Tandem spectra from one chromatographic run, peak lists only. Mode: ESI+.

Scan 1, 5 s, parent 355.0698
over 70%	91.0567 285.0083 355.0685
30 to 70%	268.9761 286.9873 303.0197
10 to 30%	114.0725
up to 10%	113.1522 204.1036 254.8390

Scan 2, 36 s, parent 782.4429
over 70%	256.8200
30 to 70%	254.8229 258.8170 314.7781 372.7360
10 to 30%	80.9474 196.8645 198.8613 316.7750 374.7329

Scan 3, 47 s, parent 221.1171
over 70%	221.1142
10 to 30%	165.0539 175.1111 179.1057 203.1057
up to 10%	147.0799 161.0593 161.0956 175.0748 203.0690

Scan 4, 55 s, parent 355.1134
over 70%	337.1021 355.1183
10 to 30%	309.1068 319.0901
up to 10%	275.1017 291.0967 293.1107 295.0905 337.1374 338.0845

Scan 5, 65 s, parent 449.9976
over 70%	265.0392
30 to 70%	221.0496
10 to 30%	59.0600 432.1372 449.9973
up to 10%	188.0691 220.0414 264.0315 404.1000 432.0923

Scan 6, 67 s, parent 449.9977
over 70%	265.0392
30 to 70%	221.0494
10 to 30%	59.0599 449.9969
up to 10%	188.0698 193.0553 220.0420 264.0307 432.0933 432.1368

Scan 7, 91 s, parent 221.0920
over 70%	175.0859
30 to 70%	221.0930
10 to 30%	158.0595
up to 10%	130.0645 157.0749 161.0956 165.0541 179.1052 203.0821 204.0644

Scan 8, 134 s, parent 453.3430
over 70%	227.1745
10 to 30%	435.1347
up to 10%	209.1636 371.1160 375.1176 389.1330 393.1292 407.1468 417.1256 436.1227

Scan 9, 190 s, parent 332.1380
over 70%	304.1168 314.1430 314.1788 315.1333

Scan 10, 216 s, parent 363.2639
over 70%	363.2625
up to 10%	346.1296

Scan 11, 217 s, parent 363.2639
over 70%	363.2632
up to 10%	318.1328 332.1112 345.1424 346.1278 346.1650 346.1999

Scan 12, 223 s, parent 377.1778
over 70%	377.1734
up to 10%	313.1432 317.1438 331.1213 331.1550 341.1398 345.1040 345.1424 359.1192 359.1562

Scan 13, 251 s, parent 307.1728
over 70%	185.1359 307.1724
up to 10%	186.1392

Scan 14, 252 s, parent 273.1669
over 70%	273.1662
up to 10%	114.0908

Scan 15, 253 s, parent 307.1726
over 70%	185.1358 307.1722
up to 10%	186.1391

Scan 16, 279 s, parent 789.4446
over 70%	789.4418
up to 10%	789.6237

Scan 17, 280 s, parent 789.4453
over 70%	789.4420
up to 10%	789.5651

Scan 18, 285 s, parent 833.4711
over 70%	833.4680
up to 10%	833.6009 833.6648

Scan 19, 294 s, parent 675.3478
over 70%	675.3456
10 to 30%	176.1063 601.3455
up to 10%	177.1105 206.1169 216.1012 234.1113 293.1490 602.3484 603.3513

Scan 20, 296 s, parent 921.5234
over 70%	921.5197
up to 10%	921.6827 921.7490

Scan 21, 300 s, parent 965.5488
over 70%	965.5450
up to 10%	965.7101 965.7911

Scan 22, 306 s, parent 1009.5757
over 70%	1009.5710
up to 10%	1009.7480 1009.8434

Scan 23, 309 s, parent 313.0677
over 70%	281.0981 313.0691
30 to 70%	295.0561
10 to 30%	213.0148 251.0667
up to 10%	239.1418 253.1240 267.1375 269.0770 285.1476

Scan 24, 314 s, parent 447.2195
over 70%	447.2175
up to 10%	341.1726 403.1704 415.1355 429.1434 429.1990

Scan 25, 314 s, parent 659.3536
over 70%	659.3505
10 to 30%	176.1063 585.3512
up to 10%	177.1122 206.1162 234.1108 586.3546

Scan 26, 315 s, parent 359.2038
over 70%	359.2026
up to 10%	164.0675 167.0546 199.0452 250.0919 265.0803 279.0945 282.0801 327.0432 327.0844

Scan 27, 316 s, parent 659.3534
over 70%	659.3506
10 to 30%	176.1062 585.3504
up to 10%	177.1098 184.0723 187.0963 206.1164 234.1111 586.3536

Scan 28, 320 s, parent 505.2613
over 70%	505.2641
up to 10%	109.0646 140.1069 241.2037 441.1889 459.2043 461.1766 473.1794 487.1481 487.1982

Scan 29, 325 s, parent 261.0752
over 70%	149.0228
10 to 30%	69.0331 113.0591 203.0332 215.0695
up to 10%	187.0746 201.0537 201.0903 215.1053 243.1363

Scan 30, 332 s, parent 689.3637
over 70%	689.3613
30 to 70%	176.1062 601.3450
10 to 30%	602.3481
up to 10%	177.1112 184.0728 206.1165 216.1023 234.1119 293.1507

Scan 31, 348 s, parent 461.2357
over 70%	238.8500
30 to 70%	236.8523 443.1947
10 to 30%	113.0585 127.0381 288.1692 397.2038 417.1923 429.1476 443.1518

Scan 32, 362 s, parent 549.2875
over 70%	549.2892
up to 10%	121.1009 125.0600 151.0756 159.0804 175.1106 177.0916 195.1019 531.1786 531.2441

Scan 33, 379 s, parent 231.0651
over 70%	231.0622
30 to 70%	216.0410
10 to 30%	143.0485 163.0383 171.0435 188.0461 189.0540 199.0383
up to 10%	203.1057 213.1266

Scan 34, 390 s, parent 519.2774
over 70%	519.2795
up to 10%	127.0387 149.0957 191.1064 205.1212 213.0906 231.1002 391.2079 487.1935 501.2141

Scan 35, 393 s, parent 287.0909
over 70%	83.0486 163.0383 241.0851
30 to 70%	269.0794
10 to 30%	223.0746 227.0690 227.1050 227.1419 241.1573 269.1532

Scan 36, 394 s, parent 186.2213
over 70%	186.2209
up to 10%	89.0380 90.0459 114.0458 138.0459 142.0406 150.0459 156.0564 166.0407 170.0358

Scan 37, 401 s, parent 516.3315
over 70%	516.3256
30 to 70%	498.3186
10 to 30%	266.1739
up to 10%	184.0729 304.2251 416.2780 454.3246 480.3059

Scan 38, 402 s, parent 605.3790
over 70%	156.1012 605.3821
up to 10%	123.0795 181.1036 295.0252 295.0573 340.0554 495.2205 523.3093 543.2501

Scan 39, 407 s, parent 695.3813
over 70%	695.3895
10 to 30%	167.1064
up to 10%	70.8773 83.0482 104.0611 129.0135 356.3229 382.0680 414.1092 495.2871

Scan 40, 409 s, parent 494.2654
over 70%	96.0776
30 to 70%	96.0838 396.2877 494.2650
10 to 30%	378.2774
up to 10%	95.0461 205.1575 283.2049 397.2907 476.2548

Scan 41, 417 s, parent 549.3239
over 70%	549.3278
30 to 70%	468.9758
10 to 30%	299.9636
up to 10%	174.0674 175.0751 213.0906 300.9723 443.2942 467.9677 517.1866

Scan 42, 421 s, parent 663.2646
over 70%	491.3609
30 to 70%	619.2717
10 to 30%	663.2736
up to 10%	214.1572 229.1813 256.2050 366.1319 441.9948

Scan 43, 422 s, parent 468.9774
over 70%	468.9758
10 to 30%	174.0668
up to 10%	169.0125 175.0744 176.0780 186.0151 300.9706 324.0613 326.9496 342.0718

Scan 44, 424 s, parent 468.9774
over 70%	468.9762
10 to 30%	174.0670
up to 10%	169.0126 175.0746 176.0784 186.0153 300.9713 324.0612 326.9504 342.0717

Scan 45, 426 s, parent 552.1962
over 70%	424.2829
30 to 70%	225.1628 240.1736 406.2725
10 to 30%	148.1113 211.1471 223.1479 224.1544 237.1631 254.1894

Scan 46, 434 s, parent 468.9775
over 70%	468.9756
10 to 30%	174.0667
up to 10%	169.0123 175.0745 186.0149 300.9704 326.9500 327.0469 342.0715

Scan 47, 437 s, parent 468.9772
over 70%	468.9757
10 to 30%	174.0668
up to 10%	169.0124 175.0745 186.0150 300.9703 324.0613 326.9502 327.0487 342.0719

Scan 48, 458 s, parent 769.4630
over 70%	769.4617
30 to 70%	710.4410
10 to 30%	692.4222 709.4368 752.4377
up to 10%	491.6617 493.9923 618.3267 647.5472 691.4163

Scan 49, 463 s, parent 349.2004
over 70%	349.2013
10 to 30%	203.1059 221.1163 249.1108 267.1214 331.1898
up to 10%	257.1525 276.1728 285.1849 303.1942

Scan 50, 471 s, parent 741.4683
over 70%	741.4652
10 to 30%	681.4434
up to 10%	184.0716 528.3244 645.4117 663.4323 664.4274 682.4462 723.4583 724.4617

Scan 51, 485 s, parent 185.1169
over 70%	157.1004 167.1420
30 to 70%	143.0851 149.1316 157.0638 161.0385 170.1085
10 to 30%	97.1002

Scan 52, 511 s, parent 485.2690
over 70%	139.0148 285.2412
30 to 70%	201.0336
up to 10%	71.0852 109.1007 211.2054 213.0514 229.2151 241.0853 329.1560

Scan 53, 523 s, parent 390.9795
over 70%	263.0672
30 to 70%	209.0204 223.0748 241.0853 390.9791
10 to 30%	264.0747
up to 10%	149.0228 195.0798 199.0750 224.0820

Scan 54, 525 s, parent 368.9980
over 70%	241.0850
30 to 70%	223.0745 227.0694 242.0928
10 to 30%	195.0798
up to 10%	181.0642 187.0380 199.0744 224.0826 368.9991

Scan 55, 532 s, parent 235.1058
over 70%	235.1055
30 to 70%	151.0386
10 to 30%	111.0532
up to 10%	152.0418

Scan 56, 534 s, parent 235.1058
over 70%	235.1052
30 to 70%	151.0384
10 to 30%	111.0531

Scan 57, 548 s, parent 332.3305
over 70%	332.3324
10 to 30%	136.1114 240.2675
up to 10%	71.0850 72.0801 85.1005 91.0536 119.0849 134.0956 212.2366

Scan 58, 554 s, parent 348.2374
over 70%	129.0534 143.0692 161.0798 233.1522
30 to 70%	139.1100 310.1428 316.1938 316.2240 330.1738 330.2093

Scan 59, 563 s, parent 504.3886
over 70%	504.3865
up to 10%	65.9071 86.0953 104.1124 179.8740 263.2858 266.9934 314.2742 329.8880 409.0036

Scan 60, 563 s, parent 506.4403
over 70%	506.4459
10 to 30%	370.3660
up to 10%	89.0588 254.1584 314.2748 342.2702 371.3698 414.3918 415.3948 488.4269

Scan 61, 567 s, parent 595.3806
over 70%	595.3748
up to 10%	89.0595 184.0725 326.3434 342.2101 370.3643 414.3917 458.4183 459.4223 463.3012

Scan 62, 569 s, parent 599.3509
over 70%	365.2279 412.2289 505.3480
30 to 70%	343.1866 552.3476
10 to 30%	123.1161 187.0564 225.1088
up to 10%	194.0906 554.3212

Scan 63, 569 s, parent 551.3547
over 70%	551.3566
up to 10%	217.1034 370.3643

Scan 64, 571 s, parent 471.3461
over 70%	125.0955 135.1162 153.1268
30 to 70%	97.1004 107.0849 109.1005 133.1009 135.0796 203.1259 453.3416

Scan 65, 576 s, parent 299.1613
over 70%	299.1655
10 to 30%	81.0697 83.0854 145.1011 199.0726 225.1279 239.1429 281.1545 281.1869
up to 10%	253.1948

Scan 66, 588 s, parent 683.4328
over 70%	683.4302
up to 10%	683.5295 683.5769

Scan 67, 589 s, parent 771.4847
over 70%	771.4826

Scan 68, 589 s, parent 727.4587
over 70%	727.4567
up to 10%	727.5670 727.6174

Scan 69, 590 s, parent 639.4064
over 70%	639.4048
up to 10%	639.5366

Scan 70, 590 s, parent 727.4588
over 70%	727.4573

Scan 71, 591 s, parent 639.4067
over 70%	639.4052

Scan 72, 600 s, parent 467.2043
over 70%	355.0787 467.2035
30 to 70%	198.9642 242.9539 311.0891
10 to 30%	356.0818
up to 10%	224.9433 312.0923 313.0863 357.0767

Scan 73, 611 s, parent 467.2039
over 70%	355.0783 467.2031
30 to 70%	198.9640 242.9537 311.0888
10 to 30%	356.0815
up to 10%	224.9432 312.0919 357.0760

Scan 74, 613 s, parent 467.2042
over 70%	355.0785 467.2032
30 to 70%	198.9641 242.9538 311.0889
10 to 30%	356.0817
up to 10%	224.9433 312.0921 357.0764

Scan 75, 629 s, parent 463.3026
over 70%	463.3006
up to 10%	337.1606

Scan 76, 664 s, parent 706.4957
over 70%	495.2634 551.3258
10 to 30%	607.3876
up to 10%	71.0854 327.0767 439.2023 453.2133 454.2220 580.3571 706.4859

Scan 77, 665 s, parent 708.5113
over 70%	495.2635 551.3256
30 to 70%	607.3873
up to 10%	131.0831 149.0938 227.1999 439.2001 497.2729 553.3353 663.4501

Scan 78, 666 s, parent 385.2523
over 70%	385.2500
10 to 30%	146.1173 221.0962 273.1267 315.1720 329.0851
up to 10%	86.0961 97.1009 288.1523 301.1587

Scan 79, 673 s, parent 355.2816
over 70%	355.2805
10 to 30%	91.0569 285.0089
up to 10%	73.0465 109.0683 114.0729 268.9773 286.9882 303.0191 304.9977

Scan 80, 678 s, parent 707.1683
over 70%	707.1662
10 to 30%	519.3638 533.3792
up to 10%	184.0721 197.0766 211.0927 333.2378 423.1951 454.2211 580.3602

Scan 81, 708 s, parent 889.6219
over 70%	889.6177
up to 10%	202.0512 474.5020 566.3438

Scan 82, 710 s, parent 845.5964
over 70%	845.5930
up to 10%	645.4077

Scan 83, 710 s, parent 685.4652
over 70%	685.4615
10 to 30%	513.3160
up to 10%	195.1345 213.1449 373.1592 437.0706 514.3195 527.2979 545.3055 546.3061

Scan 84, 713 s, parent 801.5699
over 70%	801.5665
up to 10%	601.3806

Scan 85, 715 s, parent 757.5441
over 70%	757.5400

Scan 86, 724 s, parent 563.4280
over 70%	563.4265
10 to 30%	311.1457
up to 10%	312.1489

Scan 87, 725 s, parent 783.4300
over 70%	555.2186
30 to 70%	783.4265
10 to 30%	270.9849 556.2220
up to 10%	273.1790 329.0258

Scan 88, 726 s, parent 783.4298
over 70%	555.2183
30 to 70%	783.4260
10 to 30%	270.9847 556.2214
up to 10%	273.1790 288.9950 329.0260

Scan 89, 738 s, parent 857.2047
over 70%	857.2014
up to 10%	66.8885 204.8258 403.9210 442.3119 451.1376 541.5847 705.2554 795.0018 821.0684

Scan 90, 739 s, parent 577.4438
over 70%	577.4417
10 to 30%	325.1610
up to 10%	326.1644

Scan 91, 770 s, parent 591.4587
over 70%	591.4573
10 to 30%	311.1455
up to 10%	312.1487

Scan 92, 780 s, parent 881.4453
over 70%	603.2172 605.2333
30 to 70%	881.4408
10 to 30%	270.9844 321.1786 323.1942 329.0258
up to 10%	288.9967 604.2158 606.2287

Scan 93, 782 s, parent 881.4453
over 70%	603.2182 605.2341
30 to 70%	881.4425
10 to 30%	270.9851 321.1790 323.1946 329.0259
up to 10%	288.9962 604.2166 606.2356

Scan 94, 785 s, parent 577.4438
over 70%	577.4417
10 to 30%	325.1609
up to 10%	326.1643 334.2342 405.2231

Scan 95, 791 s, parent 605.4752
over 70%	605.4740
10 to 30%	325.1609
up to 10%	326.1636

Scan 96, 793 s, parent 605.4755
over 70%	605.4751
10 to 30%	325.1607
up to 10%	326.1647 449.3548

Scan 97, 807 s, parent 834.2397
over 70%	239.0941 299.0605 355.0686
30 to 70%	167.0548 300.0611 301.0577 356.0688 357.0662 359.0266
10 to 30%	361.0245

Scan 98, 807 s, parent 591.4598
over 70%	591.4581
10 to 30%	339.1771
up to 10%	340.1803

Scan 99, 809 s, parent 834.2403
over 70%	239.0943 299.0606 355.0688
30 to 70%	167.0549 300.0609 301.0584 356.0698 357.0666 359.0269 361.0248

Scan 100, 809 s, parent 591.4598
over 70%	591.4578
10 to 30%	339.1769
up to 10%	340.1803

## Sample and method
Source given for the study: environmental samples
Instrument: LTQ Orbitrap Elite
This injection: method: LC-MS/MS positive mode, LTQ Orbitrap Elite; setting: pier ocean water; latitude and longitude as deposited: 32.87 N, 117.26 W; material: seawater or river water; extract: PPL solid-phase extraction
Project: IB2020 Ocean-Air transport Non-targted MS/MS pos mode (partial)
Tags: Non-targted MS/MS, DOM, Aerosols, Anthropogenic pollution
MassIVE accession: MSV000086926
